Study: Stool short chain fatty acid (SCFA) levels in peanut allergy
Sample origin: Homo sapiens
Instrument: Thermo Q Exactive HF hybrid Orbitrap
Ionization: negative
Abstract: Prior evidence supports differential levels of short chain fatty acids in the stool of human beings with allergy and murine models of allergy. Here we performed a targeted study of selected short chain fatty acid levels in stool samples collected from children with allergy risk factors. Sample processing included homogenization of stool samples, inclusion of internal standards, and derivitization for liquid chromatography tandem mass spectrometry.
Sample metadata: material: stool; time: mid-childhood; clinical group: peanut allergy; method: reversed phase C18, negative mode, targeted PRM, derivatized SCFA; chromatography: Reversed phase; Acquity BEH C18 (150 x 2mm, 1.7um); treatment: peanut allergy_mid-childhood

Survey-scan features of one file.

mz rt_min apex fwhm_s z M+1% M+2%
250.8843 6.51 5.4e3 10 - - -
377.8580 6.51 5.3e3 4 - - -
198.9223 6.51 5.0e3 3 - - -
197.0428 6.51 5.0e3 13 - - -
199.0585 6.51 6.5e3 62 - - -
366.9313 6.52 8.7e3 54 - - -
182.9210 6.52 2.6e4 5 - - -
252.0991 6.52 1.2e4 3 - - -
482.8781 6.52 5.3e3 13 - - -
174.9961 6.53 2.3e4 4 - - -
235.9898 6.53 1.3e4 4 - - -
181.0154 6.53 1.2e4 4 - - -
412.0982 6.53 6.5e3 2 - - -
168.9055 6.53 5.6e3 16 - - -
284.9549 6.53 5.8e3 7 - - -
453.9273 6.53 5.1e3 8 - - -
344.1104 6.53 1.8e4 3 - - -
266.0787 6.53 1.3e4 4 - - -
334.0817 6.53 9.4e3 3 - - -
207.9840 6.53 6.3e3 5 - - -
174.8868 6.53 5.1e3 1 - - -
298.1049 6.54 3.0e4 3 1 16 -
361.1008 6.54 7.9e3 3 - - -
377.8444 6.54 6.2e3 15 - - -
184.8893 6.54 5.1e3 2 - - -
291.1104 6.54 9.8e3 2 - - -
166.0139 6.54 6.1e3 8 - - -
179.0345 6.54 6.0e3 19 - - -
422.9457 6.54 5.5e3 4 - - -
239.1230 6.54 5.5e3 31 - - -
254.0785 6.55 5.8e3 4 - - -
178.9936 6.55 5.2e3 5 - - -
326.8550 6.55 5.0e3 11 - - -
336.0415 6.56 6.9e3 3 - - -
309.8800 6.56 5.2e3 4 - - -
342.8254 6.56 5.1e3 6 - - -
254.9267 6.56 5.0e3 3 - - -
364.1998 6.57 1.1e4 2 - - -
162.8384 6.57 8.1e3 9 - - -
194.9664 6.57 5.7e3 13 - - -
182.9211 6.57 2.6e4 17 - - -
325.1849 6.57 6.0e3 3 - - -
174.9142 6.57 2.4e4 6 - - -
235.8614 6.57 1.3e4 6 - - -
167.0707 6.57 4.9e3 5 - - -
409.1373 6.58 2.6e4 2 1 18 -
199.8990 6.58 1.1e4 3 - - -
469.9138 6.59 6.8e3 47 - - -
366.8881 6.59 6.7e3 30 - - -
401.8832 6.59 4.9e3 6 - - -
473.1548 6.59 8.4e3 2 - - -
384.8631 6.59 5.6e3 9 - - -
300.9196 6.59 5.4e3 11 - - -
345.8648 6.59 5.2e3 5 - - -
308.9075 6.59 5.0e3 13 - - -
199.8991 6.60 8.8e3 4 - - -
231.9556 6.60 5.2e3 11 - - -
337.1160 6.60 2.5e4 3 1 18 -
196.9466 6.60 9.3e3 26 - - -
215.0098 6.61 2.6e4 2 - - -
362.1478 6.61 1.6e4 2 - - -
396.0515 6.61 7.5e3 3 - - -
171.0195 6.61 6.4e3 14 - - -
173.1178 6.61 5.7e3 10 - - -
489.8719 6.62 7.7e3 51 - - -
392.8470 6.62 5.6e3 20 - - -
352.0714 6.62 7.8e3 3 - - -
384.0823 6.62 6.0e3 3 - - -
379.0903 6.63 1.3e4 3 - - -
271.0505 6.63 6.7e3 9 - - -
380.1584 6.63 6.3e3 2 - - -
280.9385 6.63 6.0e3 15 - - -
354.8967 6.63 5.7e3 8 - - -
237.8977 6.63 5.1e3 11 - - -
483.8550 6.63 5.0e3 7 - - -
174.9157 6.63 1.3e4 3 - - -
365.8899 6.63 9.3e3 20 - - -
235.8638 6.63 7.3e3 3 - - -
199.0973 6.63 5.1e3 6 - - -
174.9966 6.64 2.4e4 6 - - -
181.0159 6.64 1.2e4 6 - - -
168.0020 6.64 8.3e3 26 - - -
416.8475 6.64 5.8e3 27 - - -
255.0110 6.64 5.6e3 2 - - -
163.0394 6.64 5.3e3 7 - - -
217.8654 6.64 1.9e4 62 - - -
180.8120 6.64 8.4e3 29 - - -
243.0105 6.64 6.6e3 11 - - -
315.8643 6.64 5.0e3 14 - - -
271.9022 6.65 5.5e3 17 - - -
193.9318 6.65 5.1e3 23 - - -
339.9117 6.65 8.9e3 15 - - -
210.9296 6.65 6.3e3 2 - - -
196.8847 6.65 5.0e3 8 - - -
368.8902 6.66 2.9e4 137 - - -
299.1155 6.66 2.3e4 2 - - -
309.9639 6.66 1.8e4 3 - - -
211.0462 6.66 9.9e3 3 - - -
299.9350 6.66 6.1e3 2 - - -
266.1151 6.66 9.8e3 2 - - -
303.9325 6.66 5.5e3 2 - - -
171.9405 6.66 5.1e3 21 - - -
249.0325 6.66 7.2e3 2 - - -
163.8968 6.67 5.8e3 2 - - -
178.9937 6.67 5.3e3 5 - - -
402.1175 6.68 1.9e4 3 - - -
380.9235 6.68 5.5e3 29 - - -
174.9981 6.69 1.1e4 2 - - -
270.9489 6.69 6.7e3 5 - - -
199.8994 6.69 1.1e4 4 - - -
297.0481 6.69 5.7e3 2 - - -
187.8732 6.69 5.3e3 5 - - -
453.9273 6.69 5.2e3 5 - - -
220.9129 6.69 5.0e3 11 - - -
298.1049 6.70 2.4e4 3 - - -
280.0579 6.70 1.4e4 3 - - -
344.1105 6.70 7.3e3 2 - - -
324.9431 6.70 6.5e3 25 - - -
226.9008 6.70 5.5e3 5 - - -
189.0529 6.70 5.2e3 8 - - -
334.0819 6.70 7.3e3 3 - - -
224.8829 6.70 5.2e3 2 - - -
473.1547 6.71 2.1e4 3 - - -
352.9199 6.71 7.8e3 21 - - -
290.9496 6.71 5.0e3 14 - - -
422.2088 6.71 2.0e4 3 - - -
267.8484 6.71 6.3e3 22 - - -
385.2240 6.72 2.1e4 3 - - -
220.0727 6.72 1.4e4 2 - - -
448.2197 6.72 9.5e3 3 - - -
386.2321 6.72 2.9e4 3 1 22 -
235.9897 6.72 1.3e4 4 - - -
413.0172 6.72 1.1e4 2 - - -
174.9159 6.72 8.9e3 2 - - -
250.0836 6.72 6.5e3 3 - - -
424.2058 6.72 5.7e3 2 - - -
350.0187 6.72 5.2e3 1 - - -
238.0470 6.72 1.2e4 4 - - -
352.1269 6.72 8.4e3 3 - - -
450.0751 6.72 7.7e3 2 - - -
354.8963 6.72 7.0e3 7 - - -
227.9668 6.72 6.7e3 50 - - -
320.8915 6.72 5.5e3 8 - - -
363.8765 6.72 5.1e3 5 - - -
280.9386 6.73 4.9e3 8 - - -
172.8674 6.73 7.1e3 5 - - -
188.8872 6.73 6.4e3 16 - - -
295.8822 6.73 5.7e3 58 - - -
166.9427 6.73 5.3e3 7 - - -
199.8992 6.74 1.1e4 2 - - -
222.8859 6.74 6.9e3 9 - - -
261.8927 6.74 5.4e3 16 - - -
263.8897 6.74 5.1e3 6 - - -
182.8996 6.74 7.9e3 62 - - -
228.9636 6.74 7.4e3 62 - - -
271.0505 6.74 5.7e3 5 - - -
332.9325 6.74 5.7e3 8 - - -
323.9097 6.75 7.5e3 46 - - -
325.1848 6.75 6.1e3 16 - - -
204.9367 6.75 5.8e3 15 - - -
158.0145 6.75 5.8e3 9 - - -
334.8811 6.76 6.3e3 37 - - -
482.8782 6.76 5.9e3 6 - - -
160.9148 6.76 5.3e3 8 - - -
166.0139 6.76 5.2e3 7 - - -
292.1309 6.76 2.4e4 3 - - -
199.8990 6.76 1.0e4 3 - - -
355.1267 6.76 7.5e3 3 - - -
414.8906 6.76 7.0e3 22 - - -
215.8684 6.77 3.0e4 63 - - -
318.1058 6.77 1.4e4 5 - - -
319.1052 6.77 7.7e3 3 - - -
243.1239 6.77 5.1e3 10 - - -
271.9023 6.77 5.1e3 6 - - -
212.0199 6.77 2.9e4 48 - - -
345.1249 6.77 2.7e4 5 - - -
364.1998 6.77 2.4e4 2 - - -
276.9224 6.77 6.6e3 9 - - -
187.8884 6.77 5.2e3 22 - - -
254.9418 6.78 5.8e3 9 - - -
441.8934 6.78 5.0e3 5 - - -
337.1160 6.78 6.0e3 2 - - -
159.8861 6.79 5.6e3 14 - - -
166.0136 6.79 5.5e3 4 - - -
453.9271 6.79 5.2e3 2 - - -
196.9436 6.79 5.2e3 3 - - -
180.8127 6.80 7.4e3 17 - - -
261.8513 6.80 7.0e3 23 - - -
290.8739 6.80 5.8e3 4 - - -
216.9371 6.80 5.3e3 7 - - -
360.1401 6.81 1.5e4 3 - - -
180.9300 6.81 9.9e3 2 - - -
272.0640 6.81 5.4e3 2 - - -
287.9131 6.81 5.2e3 5 - - -
236.0869 6.81 3.0e4 3 - - -
199.8990 6.81 1.1e4 2 - - -
283.9546 6.81 5.1e3 3 - - -
166.9261 6.81 1.9e4 7 - - -
350.1168 6.81 7.2e3 6 - - -
173.1178 6.81 5.1e3 5 - - -
357.1211 6.82 1.3e4 2 - - -
315.0589 6.82 1.2e4 3 - - -
282.0927 6.82 2.0e4 3 - - -
299.0829 6.82 1.1e4 3 - - -
229.8744 6.82 1.1e4 15 - - -
355.8559 6.82 6.9e3 63 - - -
355.8937 6.82 5.6e3 3 - - -
173.9257 6.83 2.0e4 17 - - -
165.0299 6.83 1.3e4 3 - - -
352.8728 6.83 9.4e3 6 - - -
198.9223 6.83 6.7e3 2 - - -
288.0399 6.83 5.5e3 3 - - -
187.8732 6.83 5.3e3 2 - - -
222.9062 6.83 4.9e3 4 - - -
205.8395 6.83 1.7e4 62 - - -
356.1372 6.83 1.1e4 2 - - -
172.8674 6.83 5.3e3 2 - - -
233.0681 6.84 1.2e4 2 - - -
199.8993 6.84 1.1e4 2 - - -
279.0739 6.84 9.5e3 2 - - -
320.0505 6.84 9.4e3 4 - - -
230.9000 6.84 5.9e3 6 - - -
193.0503 6.84 5.8e3 11 - - -
209.8336 6.84 5.7e3 14 - - -
396.8825 6.84 5.4e3 5 - - -
220.9127 6.84 5.1e3 2 - - -
287.9131 6.84 5.1e3 2 - - -
279.1104 6.84 1.3e4 2 - - -
339.9123 6.84 8.9e3 3 - - -
271.9249 6.84 7.3e3 11 - - -
169.0501 6.84 5.9e3 2 - - -
235.9911 6.85 1.4e4 6 - - -
243.0117 6.85 6.8e3 6 - - -
284.9324 6.85 6.8e3 13 - - -
348.8597 6.85 6.0e3 2 - - -
250.8844 6.85 5.9e3 3 - - -
333.8954 6.85 8.3e3 8 - - -
215.0092 6.86 2.8e4 1 - - -
256.9374 6.86 6.6e3 9 - - -
320.8915 6.86 6.5e3 3 - - -
313.9907 6.86 1.1e4 3 - - -
296.8907 6.86 8.1e3 57 - - -
362.8763 6.87 2.4e4 69 - - -
308.9168 6.87 1.7e4 69 - - -
163.9407 6.87 1.4e4 9 - - -
321.9044 6.87 1.3e4 19 - - -
277.0674 6.87 1.1e4 20 - - -
396.1685 6.87 9.5e3 3 - - -
415.9862 6.88 2.1e4 6 - - -
246.9654 6.88 2.0e4 11 - - -
180.9301 6.88 1.1e4 4 - - -
424.0196 6.88 2.5e4 5 - - -
264.9348 6.88 2.1e4 47 - - -
252.0752 6.88 1.9e4 5 - - -
178.0253 6.88 1.2e4 3 - - -
207.8778 6.88 1.1e4 2 - - -
189.0529 6.88 1.1e4 2 - - -
289.1206 6.88 2.6e4 5 - - -
317.1518 6.88 1.7e4 4 - - -
373.9057 6.88 1.2e4 3 - - -
313.0294 6.89 2.8e4 5 - - -
359.0356 6.89 2.5e4 4 - - -
487.9856 6.89 2.3e4 4 - - -
349.9953 6.89 2.2e4 5 - - -
354.0329 6.89 2.0e4 4 - - -
277.0972 6.89 1.9e4 5 - - -
408.0099 6.89 1.7e4 4 - - -
310.9987 6.89 1.2e4 4 - - -
317.0252 6.90 2.8e4 5 - - -
169.0914 6.90 2.5e4 4 - - -
343.0625 6.90 1.5e4 4 - - -
181.0158 6.90 1.4e4 15 - - -
251.0069 6.90 1.4e4 3 - - -
252.9037 6.90 1.4e4 18 - - -
332.9227 6.90 1.3e4 8 - - -
349.0796 6.90 1.9e4 5 - - -
305.0011 6.90 1.4e4 3 - - -
440.1141 6.91 2.4e4 3 - - -
311.0816 6.91 1.6e4 4 - - -
320.0240 6.91 1.1e4 4 - - -
456.8625 6.91 1.0e4 9 - - -
337.9696 6.91 2.6e4 7 - - -
224.0674 6.91 2.5e4 3 - - -
356.0320 6.91 2.1e4 5 - - -
160.9754 6.91 1.8e4 69 - - -
187.9414 6.91 1.6e4 59 - - -
424.0619 6.91 1.3e4 3 - - -
429.2225 6.91 1.3e4 3 - - -
310.0686 6.92 2.7e4 3 - - -
294.9538 6.92 2.4e4 5 - - -
288.9537 6.92 2.0e4 4 - - -
197.1089 6.92 1.9e4 5 - - -
383.0175 6.92 1.9e4 4 - - -
339.9664 6.92 1.7e4 7 - - -
258.1037 6.92 2.2e4 4 - - -
343.8677 6.92 2.0e4 6 - - -
313.9908 6.92 1.6e4 4 - - -
331.0406 6.92 1.4e4 4 - - -
211.0918 6.93 3.2e4 4 - - -
282.9369 6.93 2.6e4 41 - - -
416.1333 6.93 2.6e4 2 - - -
230.8868 6.93 1.8e4 2 - - -
337.8896 6.93 1.5e4 66 - - -
200.9979 6.93 1.4e4 8 - - -
320.9041 6.93 1.2e4 20 - - -
174.9145 6.93 2.6e4 11 - - -
185.0814 6.93 1.4e4 5 - - -
180.9292 6.93 1.3e4 3 - - -
188.1006 6.93 1.1e4 3 - - -
208.9344 6.94 2.9e4 70 - - -
460.1589 6.94 1.4e4 2 - - -
162.8927 6.94 1.4e4 4 - - -
424.8187 6.94 1.1e4 2 - - -
379.9226 6.94 2.4e4 3 - - -
370.8873 6.94 1.4e4 32 - - -
310.1210 6.94 1.1e4 3 - - -
352.9958 6.95 2.6e4 3 - - -
171.0657 6.95 1.8e4 52 - - -
165.0663 6.95 1.4e4 3 - - -
159.0655 6.95 1.3e4 9 - - -
152.0457 6.95 1.1e4 3 - - -
316.8750 6.95 1.0e4 6 - - -
307.8910 6.95 1.5e4 66 - - -
429.8603 6.95 1.3e4 3 - - -
174.9156 6.96 1.6e4 2 - - -
162.0190 6.96 1.3e4 7 - - -
180.0409 6.96 8.4e3 1 - - -
235.8635 6.96 6.9e3 2 - - -
292.1056 6.96 6.8e3 2 - - -
199.0585 6.96 6.7e3 25 - - -
180.9306 6.96 6.5e3 3 - - -
215.0095 6.97 2.4e4 2 - - -
159.9786 6.97 1.4e4 66 - - -
234.1581 6.97 9.0e3 3 - - -
332.9381 6.97 8.5e3 2 - - -
402.8994 6.97 6.5e3 11 - - -
306.9615 6.97 2.6e4 3 - - -
174.9965 6.97 2.6e4 15 - - -
282.9501 6.97 1.3e4 65 - - -
321.9044 6.97 1.1e4 17 - - -
305.9717 6.97 1.1e4 2 - - -
365.8897 6.97 9.9e3 2 - - -
162.9817 6.97 7.7e3 2 - - -
384.8756 6.97 7.6e3 4 - - -
435.8946 6.97 7.5e3 3 - - -
194.9883 6.97 7.2e3 39 - - -
240.9252 6.97 5.6e3 3 - - -
172.9408 6.98 3.0e4 82 - - -
174.8867 6.98 6.4e3 7 - - -
158.0145 6.98 5.0e3 2 - - -
240.9110 6.98 2.1e4 33 - - -
235.9898 6.98 1.3e4 5 - - -
214.8919 6.98 1.2e4 51 - - -
250.1451 6.98 1.2e4 65 - - -
355.8559 6.98 7.0e3 22 - - -
199.0021 6.98 6.9e3 16 - - -
209.9188 6.98 6.1e3 64 - - -
300.9195 6.98 6.0e3 2 - - -
169.0500 6.98 5.3e3 11 - - -
292.9094 6.99 1.3e4 66 - - -
180.8124 6.99 7.9e3 2 - - -
172.9820 6.99 7.0e3 47 - - -
230.9000 6.99 6.4e3 60 - - -
271.9023 6.99 6.1e3 2 - - -
288.9150 6.99 6.0e3 9 - - -
196.9465 6.99 8.7e3 2 - - -
240.9031 6.99 5.0e3 2 - - -
334.8811 6.99 5.0e3 6 - - -
324.8592 6.99 8.5e3 9 - - -
199.8986 6.99 8.3e3 4 - - -
489.8719 6.99 6.3e3 22 - - -
294.9857 7.00 1.2e4 47 - - -
384.0821 7.00 1.8e4 2 - - -
242.8760 7.00 6.7e3 5 - - -
224.9134 7.00 6.7e3 35 - - -
227.9668 7.00 5.4e3 2 - - -
184.9499 7.00 5.3e3 3 - - -
332.9326 7.00 5.1e3 14 - - -
182.9455 7.01 7.5e3 65 - - -
339.9115 7.01 7.1e3 2 - - -
354.1506 7.01 6.8e3 3 - - -
318.8754 7.01 5.8e3 4 - - -
187.8884 7.01 5.4e3 11 - - -
379.0903 7.01 7.4e3 3 - - -
191.1073 7.01 6.3e3 3 - - -
207.8778 7.01 5.8e3 5 - - -
180.8122 7.02 8.0e3 11 - - -
463.8968 7.02 8.0e3 59 - - -
301.0311 7.03 6.1e3 16 - - -
259.9195 7.03 5.3e3 8 - - -
363.8765 7.03 5.1e3 14 - - -
190.8880 7.03 7.3e3 31 - - -
220.9128 7.03 5.5e3 14 - - -
184.8893 7.03 5.1e3 15 - - -
158.0145 7.03 5.1e3 17 - - -
294.8855 7.04 1.1e4 29 - - -
207.9186 7.04 1.2e4 41 - - -
213.1600 7.04 7.7e3 5 - - -
405.1172 7.04 7.0e3 2 - - -
366.8881 7.04 6.4e3 17 - - -
